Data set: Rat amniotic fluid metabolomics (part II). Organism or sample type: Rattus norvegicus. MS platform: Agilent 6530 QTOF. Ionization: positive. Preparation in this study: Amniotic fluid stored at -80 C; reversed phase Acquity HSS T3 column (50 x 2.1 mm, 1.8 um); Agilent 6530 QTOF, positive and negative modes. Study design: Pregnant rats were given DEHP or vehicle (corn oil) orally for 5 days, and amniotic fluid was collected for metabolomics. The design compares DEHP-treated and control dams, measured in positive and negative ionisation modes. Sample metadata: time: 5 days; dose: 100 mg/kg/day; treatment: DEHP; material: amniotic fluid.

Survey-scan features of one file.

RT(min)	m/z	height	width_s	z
0.71	189.128	9.0e3	5	-
0.72	215.008	2.0e5	3	1
0.72	175.110	3.0e4	3	-
0.72	147.068	2.0e4	3	-
0.72	61.034	2.0e4	3	-
0.72	451.001	1.4e4	3	1
0.72	429.018	1.1e4	3	1
0.80	135.003	3.9e4	5	-
0.80	194.022	1.1e4	7	-
0.81	174.994	9.7e3	7	-
0.81	160.131	9.1e3	4	-
0.84	130.050	2.8e5	4	1
0.84	84.044	2.4e4	4	1
0.85	152.034	1.3e5	2	1
0.85	259.092	2.0e4	3	1
0.85	174.014	1.7e4	3	-
0.85	303.055	9.8e3	4	-
0.85	325.038	8.8e3	3	-
0.86	140.067	1.7e4	7	1
0.86	118.086	1.3e6	5	1
0.86	72.081	9.5e5	5	1
0.86	55.054	2.2e4	5	-
0.86	155.041	1.1e4	5	-
0.87	192.033	8.9e3	10	1
0.90	189.128	1.0e4	4	-
0.91	204.120	2.6e4	4	1
0.91	148.096	2.4e4	5	-
0.91	248.063	1.2e4	6	-
0.92	226.076	1.6e4	4	1
0.92	112.049	1.1e4	4	-
0.93	192.157	2.5e4	4	1
0.93	337.209	1.5e4	3	-
0.94	158.116	2.5e5	4	1
0.94	180.098	3.5e4	4	1
0.94	173.041	1.2e4	5	-
0.94	315.227	9.4e3	3	-
0.96	166.057	1.5e4	6	-
0.96	150.057	1.5e6	6	1
0.96	133.030	2.4e5	5	1
0.96	104.052	1.3e5	5	1
0.96	182.200	6.2e4	5	-
0.96	204.062	4.7e4	7	-
0.96	56.049	1.3e4	6	-
0.96	102.054	9.4e3	6	-
0.96	170.013	9.0e3	8	-
0.97	159.026	1.2e4	11	-
0.97	219.018	8.7e3	5	-
0.98	280.138	9.7e3	5	1
0.99	154.046	2.1e4	4	-
1.01	116.104	8.6e3	4	-
1.01	215.016	7.9e4	4	1
1.06	137.045	1.4e4	9	-
1.07	123.055	3.2e5	6	1
1.12	172.039	4.0e4	15	-
1.13	166.068	1.8e4	7	-
1.16	91.018	1.2e4	5	-
1.17	130.050	1.4e5	5	1
1.17	152.032	3.2e4	4	-
1.17	84.044	1.4e4	5	-
1.18	129.052	1.4e5	16	-
1.19	255.133	9.0e3	6	1
1.23	154.046	2.7e4	4	1
1.23	132.070	9.2e3	5	-
1.28	228.083	1.2e4	5	1
1.29	182.079	2.1e6	6	1
1.29	165.053	3.3e5	6	1
1.29	136.074	1.5e5	6	1
1.29	204.061	6.9e4	5	1
1.29	123.044	1.7e4	6	1
1.29	147.042	1.3e4	6	-
1.42	69.070	9.3e3	10	-
1.43	402.127	1.1e4	7	-
1.47	132.102	5.0e6	12	1
1.47	86.097	2.2e6	13	1
1.47	154.084	5.0e4	11	1
1.47	432.238	2.1e4	9	1
1.47	216.055	8.6e3	12	-
1.56	134.107	3.2e4	11	1
1.57	291.070	1.1e4	17	1
1.66	131.075	1.1e5	5	-
1.66	215.027	1.0e4	6	-
1.66	175.048	8.1e4	14	1
1.66	105.529	1.2e4	6	-
1.66	126.040	1.0e4	5	-
1.76	268.105	7.1e4	7	-
1.76	169.049	1.4e4	6	-
1.76	269.104	1.1e4	6	-
1.77	154.049	4.4e4	10	-
1.78	153.066	7.7e4	11	-
1.81	137.046	2.1e4	6	1
1.81	168.063	9.6e3	5	-
1.81	269.092	8.8e3	3	-
1.81	291.070	1.0e4	4	1
1.84	162.059	5.4e5	6	1
1.86	294.155	1.4e4	12	1
2.01	279.102	9.9e3	8	1
2.06	169.047	1.1e4	4	-
2.08	297.103	1.6e4	4	1
2.12	247.129	2.8e4	8	1
2.16	209.092	1.2e5	9	1
2.16	192.066	3.4e4	9	1
2.24	173.078	1.7e4	10	-
2.25	367.151	2.8e4	12	1
2.32	172.977	1.0e4	45	1
2.34	279.102	1.1e4	3	1
2.35	125.986	6.7e4	44	-
2.39	311.089	1.2e4	4	1
2.46	247.093	1.5e4	4	1
2.46	188.033	9.7e4	7	1
2.46	149.025	5.4e4	8	1
2.46	103.022	1.4e4	8	1
2.47	166.052	6.1e6	8	1
2.47	120.048	1.3e6	8	1
2.47	131.015	3.8e4	8	1
2.47	534.165	2.8e4	6	1
2.47	250.003	1.2e4	8	1
2.47	369.079	9.5e3	7	1
2.47	556.147	8.8e3	6	1
2.62	122.055	3.9e4	4	1
2.65	141.959	1.8e4	154	-
2.66	132.101	1.3e4	40	-
2.77	232.154	4.9e4	8	1
2.79	311.124	1.5e4	4	1
2.80	227.655	8.8e3	16	-
3.10	200.072	9.5e3	6	1
3.27	129.537	9.8e4	14	1
3.27	220.118	8.2e5	9	1
3.27	242.101	5.7e5	12	1
3.27	461.212	2.3e5	9	1
3.27	477.177	9.6e4	4	1
3.27	239.092	6.3e4	4	2
3.27	150.050	6.0e4	14	2
3.27	258.066	3.1e4	14	1
3.27	130.038	1.2e4	14	-
3.27	483.194	9.9e3	5	1
3.41	157.084	5.0e4	6	1
3.43	146.117	1.5e4	5	-
3.51	226.105	1.2e4	9	-
3.57	227.080	6.6e4	7	1
3.57	146.061	1.1e4	7	-
3.57	205.098	1.9e6	7	1
3.57	188.071	8.5e5	7	-
3.57	189.070	4.8e5	7	1
3.57	207.217	6.0e4	3	-
3.57	409.188	4.1e4	5	1
3.57	159.092	1.4e4	6	-
3.57	413.178	1.1e4	5	1
3.58	204.123	2.0e4	7	-
3.72	139.073	2.5e4	5	-
3.76	215.096	1.0e4	4	1
3.77	157.083	9.3e4	6	1
3.77	219.054	9.3e3	6	1
3.79	172.977	1.3e4	153	-
3.86	220.120	2.6e5	4	1
3.86	242.102	1.7e4	5	1
3.90	207.110	1.5e4	6	-
4.12	195.114	1.3e4	6	1
4.27	217.097	9.3e3	6	1
4.29	210.044	1.5e4	7	1
4.33	157.084	1.2e4	5	-
4.37	147.058	1.5e4	5	1
4.46	136.073	1.7e5	5	1
4.46	114.091	8.4e4	5	1
4.46	249.157	1.9e4	4	1
4.47	298.097	2.7e4	5	1
4.56	246.170	1.3e4	6	1
4.57	261.145	7.4e4	12	1
4.70	210.044	2.3e4	8	1
4.71	251.071	8.7e3	10	-
4.83	261.132	9.7e3	6	1
4.86	183.099	1.6e4	9	1
5.03	295.130	4.6e4	11	1
5.15	167.013	9.5e3	112	-
5.23	263.128	2.7e4	5	1
5.26	201.066	2.7e4	4	1
5.29	121.051	9.0e5	7	1
5.29	139.062	8.7e5	7	1
5.31	138.063	1.3e4	7	-
5.32	120.054	1.3e4	7	-
5.45	170.028	8.9e3	10	-
5.65	413.144	1.4e4	5	1
6.10	379.195	1.4e4	4	1
6.47	251.104	1.3e4	7	-
6.63	197.116	1.2e5	4	1
7.40	182.565	9.3e3	6	2
7.41	283.134	1.0e4	6	1
7.74	146.060	4.2e4	5	1
7.74	168.042	2.9e4	5	1
8.20	121.051	4.1e4	4	1
8.29	219.099	1.1e4	5	1
8.34	497.925	9.2e3	5	3
8.49	182.566	7.2e4	8	2
8.50	271.080	1.2e4	5	1
8.51	329.140	4.6e5	5	1
8.51	283.134	2.1e5	5	1
8.51	311.129	2.0e5	5	1
8.51	715.274	1.5e5	4	1
8.51	285.149	1.2e5	6	1
8.51	369.132	1.1e5	5	1
8.51	712.264	9.2e4	4	2
